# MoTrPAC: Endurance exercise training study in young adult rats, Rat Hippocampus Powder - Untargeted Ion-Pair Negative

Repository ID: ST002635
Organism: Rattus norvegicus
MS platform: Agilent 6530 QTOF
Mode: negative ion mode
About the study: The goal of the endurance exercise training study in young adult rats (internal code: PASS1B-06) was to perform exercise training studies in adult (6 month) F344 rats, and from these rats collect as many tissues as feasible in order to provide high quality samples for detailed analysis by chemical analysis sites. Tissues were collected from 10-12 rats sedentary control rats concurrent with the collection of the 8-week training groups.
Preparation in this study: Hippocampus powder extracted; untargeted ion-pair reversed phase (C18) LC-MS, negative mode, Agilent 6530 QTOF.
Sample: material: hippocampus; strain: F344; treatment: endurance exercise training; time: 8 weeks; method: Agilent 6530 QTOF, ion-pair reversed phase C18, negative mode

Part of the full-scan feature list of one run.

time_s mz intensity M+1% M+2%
412 737.042 1.2e3 - -
413 1122.774 3.9e3 107 -
413 1084.776 3.7e3 86 -
413 1133.765 3.0e3 80 -
414 191.020 4.3e3 - -
414 652.114 3.8e3 - -
414 1037.198 3.6e3 41 25
414 143.046 3.0e3 - -
414 920.243 2.5e3 53 -
414 254.078 2.2e3 - -
414 1018.225 2.2e3 - -
414 1124.277 2.0e3 - -
414 1151.758 1.8e3 93 -
414 739.040 1.6e3 76 -
414 1145.258 1.3e3 81 -
414 1153.232 1.2e3 - -
414 177.035 1.1e3 - -
415 734.122 4.5e3 56 -
415 476.077 4.4e3 - -
415 1140.774 2.2e3 111 -
415 667.080 2.1e3 - -
415 1041.204 1.8e3 51 -
415 1189.761 1.6e3 - -
415 1130.779 1.3e3 - -
415 805.141 1.2e3 - -
415 508.102 1.2e3 - -
415 767.058 1.2e3 - -
415 997.141 1.1e3 - -
416 166.019 5.1e3 - -
416 998.146 5.0e3 51 66
416 426.036 4.4e3 - -
416 1054.219 1.9e3 - -
416 621.148 1.7e3 - -
416 473.990 1.5e3 - -
416 1132.123 1.5e3 - -
416 314.067 1.4e3 - -
416 667.131 1.4e3 - -
416 495.083 1.2e3 - -
417 867.095 4.3e3 - -
417 755.104 3.7e3 - -
417 1092.168 3.7e3 38 -
417 730.114 3.3e3 25 -
417 785.086 3.3e3 - -
417 456.018 3.2e3 - -
417 1070.182 3.1e3 31 -
417 1098.183 2.7e3 55 -
417 941.132 2.7e3 - -
417 936.198 2.6e3 45 -
417 612.061 2.1e3 - -
417 1188.197 1.8e3 - -
417 695.092 1.6e3 - -
417 1059.178 1.5e3 - -
417 634.048 1.5e3 - -
417 1196.160 1.4e3 - -
417 791.101 1.3e3 - -
417 665.987 1.2e3 - -
418 552.045 4.9e3 - -
418 568.010 4.7e3 - -
418 446.098 4.6e3 - -
418 462.034 4.1e3 - -
418 897.076 4.0e3 - -
418 680.002 3.0e3 - -
418 903.095 3.0e3 38 -
418 629.116 2.4e3 - -
418 1001.070 2.3e3 - -
418 875.092 2.2e3 - -
418 538.027 2.2e3 - -
418 1031.048 1.5e3 - -
418 995.059 1.4e3 - -
418 611.145 1.4e3 - -
418 1009.067 1.3e3 - -
418 1143.045 1.3e3 - -
418 937.033 1.2e3 - -
418 889.081 1.2e3 - -
418 687.967 1.2e3 - -
418 957.096 1.1e3 - -
418 607.967 1.1e3 - -
419 1031.991 4.8e3 36 -
419 244.961 3.7e3 - -
419 210.911 3.2e3 - -
419 448.113 3.0e3 - -
419 589.993 2.7e3 - -
419 813.977 2.5e3 - -
419 819.995 2.4e3 - -
419 701.986 2.2e3 - -
419 1015.096 2.2e3 54 -
419 746.041 2.1e3 - -
419 560.012 2.0e3 - -
419 753.182 1.9e3 - -
419 222.979 1.7e3 - -
419 1081.930 1.3e3 - -
419 919.059 1.3e3 - -
419 799.964 1.2e3 - -
419 874.003 1.2e3 - -
420 378.934 3.5e3 - -
420 490.929 3.4e3 - -
420 356.952 3.3e3 - -
420 596.904 3.0e3 - -
420 78.960 2.9e3 - -
420 484.910 2.8e3 - -
420 672.005 2.4e3 - -
420 805.981 1.8e3 - -
420 618.885 1.8e3 - -
420 730.878 1.7e3 - -
420 708.002 1.7e3 - -
420 933.936 1.6e3 - -
420 835.964 1.5e3 - -
420 932.000 1.4e3 - -
420 953.974 1.4e3 - -
420 476.914 1.2e3 - -
421 110.986 4.1e3 - -
421 178.884 1.7e3 - -
421 624.907 1.7e3 - -
421 640.867 1.3e3 - -
421 1067.911 1.2e3 - -
421 752.862 1.2e3 - -
421 304.982 1.1e3 - -
421 841.975 1.1e3 - -
422 474.978 2.2e3 - -
422 341.004 1.8e3 - -
422 608.955 1.7e3 - -
422 596.009 1.2e3 - -
423 459.030 2.6e3 - -
423 362.987 2.1e3 - -
423 512.909 1.7e3 - -
423 496.964 1.6e3 - -
424 558.078 3.0e3 - -
424 96.970 2.0e3 - -
425 372.957 1.4e3 - -
427 505.001 1.3e3 - -
428 347.103 3.4e3 - -
428 672.259 2.5e3 25 -
428 1032.193 2.3e3 - -
428 686.158 1.6e3 - -
428 577.121 1.5e3 - -
428 243.028 1.2e3 - -
429 914.101 4.1e3 38 -
429 894.049 2.4e3 37 -
429 818.057 2.0e3 - -
429 991.167 1.9e3 - -
429 812.040 1.5e3 - -
429 1012.080 1.2e3 - -
429 916.037 1.1e3 - -
430 468.130 3.8e3 24 -
430 328.937 3.3e3 - -
430 906.137 3.3e3 45 -
430 578.027 2.2e3 - -
430 178.018 2.0e3 - -
430 856.100 1.9e3 - -
430 820.090 1.9e3 - -
430 673.095 1.5e3 - -
430 832.102 1.2e3 - -
431 638.024 3.4e3 35 -
431 955.115 1.6e3 - -
431 1131.238 1.3e3 - -
431 864.125 1.3e3 - -
432 601.079 3.8e3 51 -
432 408.013 1.7e3 - -
432 196.894 1.2e3 - -
433 698.079 4.3e3 37 47
433 1012.631 3.8e3 67 -
433 982.151 2.9e3 - -
433 300.050 1.3e3 - -
433 1026.625 1.2e3 - -
434 1015.638 4.3e3 71 -
434 1064.628 2.9e3 65 -
434 612.071 2.8e3 68 -
434 954.615 2.2e3 - -
434 603.049 1.6e3 - -
434 319.044 1.5e3 - -
434 809.154 1.4e3 - -
434 655.995 1.4e3 - -
434 270.932 1.3e3 - -
434 1023.624 1.2e3 96 -
435 720.054 5.0e3 25 35
435 747.080 5.0e3 39 -
435 966.004 4.6e3 - -
435 1031.987 4.3e3 - -
435 576.031 4.0e3 23 -
435 952.139 2.5e3 37 -
435 1041.042 2.1e3 - -
435 766.086 1.7e3 - -
435 674.337 1.4e3 49 -
435 962.594 1.3e3 - -
435 902.092 1.3e3 - -
436 726.041 2.4e3 - -
436 826.107 1.4e3 - -
436 804.043 1.3e3 - -
436 842.075 1.1e3 - -
437 508.108 2.1e3 - -
437 381.009 2.0e3 - -
437 119.948 1.9e3 - -
437 966.095 1.4e3 53 -
437 1108.110 1.4e3 - -
438 944.113 4.4e3 39 -
438 1127.088 3.1e3 - -
438 1023.101 2.5e3 49 -
438 1029.114 2.5e3 - -
438 1105.111 1.8e3 - -
438 1064.070 1.7e3 - -
438 217.004 1.2e3 - -
439 420.017 1.8e3 - -
439 508.031 1.7e3 - -
439 1105.100 1.7e3 - -
439 344.026 1.2e3 - -
440 667.079 2.8e3 25 -
440 502.015 2.6e3 - -
440 426.029 2.3e3 - -
440 404.047 2.2e3 - -
440 407.022 1.5e3 - -
440 200.954 1.3e3 - -
440 523.997 1.1e3 - -
441 519.052 4.7e3 21 -
441 259.022 2.9e3 - -
441 629.127 2.0e3 - -
441 927.106 1.9e3 - -
441 358.946 1.6e3 - -
441 949.089 1.5e3 - -
441 905.122 1.2e3 - -
441 724.015 1.2e3 - -
441 886.068 1.2e3 - -
441 968.148 1.1e3 - -
442 864.086 1.7e3 - -
442 566.107 1.5e3 - -
442 603.000 1.4e3 - -
442 626.031 1.3e3 - -
442 588.091 1.2e3 - -
443 173.009 2.4e3 - -
443 527.012 1.7e3 - -
444 505.003 1.9e3 - -
444 422.999 1.8e3 - -
444 145.015 1.3e3 - -
444 282.959 1.2e3 - -
445 520.994 1.4e3 - -
446 700.117 1.1e3 - -
447 116.929 3.6e3 - -
447 654.991 1.2e3 - -
449 574.041 1.3e3 - -
450 601.105 2.1e3 - -
450 1024.011 2.0e3 45 -
450 552.062 1.5e3 - -
450 540.988 1.1e3 - -
451 711.030 3.3e3 - -
451 103.004 2.2e3 - -
451 187.982 2.1e3 - -
451 600.975 1.9e3 31 -
451 437.007 1.8e3 - -
451 578.992 1.7e3 - -
451 963.028 1.7e3 - -
451 355.004 1.6e3 - -
451 536.096 1.4e3 - -
451 892.120 1.3e3 - -
451 1006.993 1.3e3 - -
452 733.011 3.5e3 - -
452 350.110 3.0e3 - -
452 580.128 2.9e3 25 -
452 281.081 2.3e3 - -
452 985.010 2.1e3 30 -
452 496.998 2.0e3 - -
452 602.110 1.5e3 - -
452 1008.008 1.5e3 53 -
452 852.975 1.4e3 - -
452 830.990 1.2e3 - -
453 550.112 2.3e3 - -
453 502.993 2.1e3 - -
453 490.987 1.8e3 - -
453 484.083 1.7e3 - -
453 572.092 1.7e3 - -
453 588.012 1.2e3 - -
453 87.009 1.1e3 - -
454 572.989 1.9e3 - -
454 741.041 1.4e3 - -
454 408.984 1.3e3 - -
454 1015.023 1.1e3 - -
455 497.003 2.6e3 - -
455 393.019 1.3e3 - -
455 415.000 1.1e3 - -
456 511.021 2.7e3 - -
456 59.015 2.3e3 - -
456 1052.943 1.3e3 - -
457 61.989 3.8e3 - -
457 132.924 1.8e3 - -
457 503.040 1.4e3 - -
458 221.030 2.5e3 - -
458 374.993 1.9e3 - -
458 587.004 1.8e3 - -
458 143.992 1.2e3 - -
459 422.996 2.1e3 - -
459 456.997 1.6e3 - -
459 188.018 1.4e3 - -
459 1041.031 1.2e3 - -
460 130.944 4.9e3 - -
460 505.000 2.8e3 - -
460 644.100 1.6e3 - -
460 387.026 1.3e3 - -
461 564.085 3.3e3 - -
461 622.117 2.5e3 - -
461 119.947 1.9e3 - -
461 498.984 1.6e3 - -
461 469.027 1.4e3 - -
461 454.174 1.3e3 - -
461 662.052 1.3e3 - -
461 99.927 1.2e3 - -
461 577.018 1.2e3 - -
461 296.185 1.2e3 - -
461 578.192 1.1e3 - -
461 174.002 1.1e3 - -
462 476.068 4.4e3 27 -
462 478.023 4.0e3 - -
462 498.053 3.9e3 26 -
462 801.166 3.7e3 32 -
462 630.099 3.3e3 34 -
462 817.132 3.3e3 - -
462 726.104 3.1e3 - -
462 685.155 2.7e3 - -
462 580.051 2.6e3 - -
462 823.148 2.4e3 - -
462 748.082 2.4e3 - -
462 485.056 2.2e3 - -
462 463.012 2.1e3 - -
462 558.069 2.0e3 - -
462 1061.194 1.8e3 - -
462 479.036 1.8e3 - -
462 652.080 1.6e3 - -
462 500.001 1.6e3 - -
462 538.002 1.5e3 - -
462 426.024 1.4e3 - -
462 299.007 1.3e3 - -
462 802.051 1.3e3 - -
462 372.172 1.2e3 - -
462 455.999 1.2e3 - -
463 682.090 3.8e3 33 -
463 463.075 3.4e3 - -
463 986.129 2.4e3 47 -
463 303.033 2.3e3 - -
463 214.181 2.1e3 - -
463 306.076 1.8e3 - -
463 1040.039 1.6e3 - -
463 780.063 1.4e3 - -
463 141.017 1.3e3 - -
463 1024.076 1.3e3 - -
463 720.085 1.2e3 - -
463 1083.179 1.1e3 - -
464 920.137 2.8e3 - -
464 489.040 2.4e3 - -
464 942.119 2.0e3 - -
464 346.296 1.4e3 - -
464 511.226 1.4e3 - -
464 758.081 1.3e3 - -
464 542.978 1.1e3 - -
465 548.096 3.8e3 - -
465 585.045 3.5e3 - -
465 438.995 3.4e3 - -
465 363.007 3.3e3 - -
465 607.028 2.5e3 43 65
465 423.025 2.2e3 - -
465 602.999 1.9e3 - -
465 676.077 1.1e3 - -
466 541.034 4.8e3 - -
466 445.010 3.0e3 - -
466 570.078 2.7e3 - -
466 520.995 2.4e3 - -
466 823.045 2.1e3 - -
466 428.058 1.6e3 - -
466 563.060 1.5e3 - -
466 867.058 1.5e3 76 -
466 417.012 1.2e3 - -
467 451.002 5.1e3 - -
467 96.970 2.6e3 - -
467 358.947 2.4e3 - -
467 801.062 2.0e3 - -
467 1015.029 1.5e3 - -
467 78.960 1.4e3 - -
467 496.192 1.3e3 - -
467 376.118 1.3e3 - -
467 626.013 1.2e3 - -
467 1033.986 1.1e3 - -
468 168.991 3.0e3 - -
468 711.032 2.2e3 - -
468 733.013 1.9e3 - -
468 570.962 1.5e3 - -
468 527.001 1.3e3 - -
468 548.977 1.3e3 - -
468 447.030 1.3e3 - -
468 924.994 1.3e3 - -
469 268.916 4.1e3 24 -
469 621.001 2.7e3 - -
469 360.971 2.1e3 - -
469 276.941 1.3e3 - -
469 552.951 1.3e3 - -
470 967.019 1.4e3 - -
471 775.037 2.8e3 - -
471 702.134 2.3e3 - -
471 530.974 1.3e3 - -
471 865.070 1.2e3 - -
472 605.040 5.0e3 22 -
472 511.035 3.9e3 - -
472 685.009 2.9e3 30 -
472 338.989 2.9e3 - -
472 536.990 2.3e3 - -
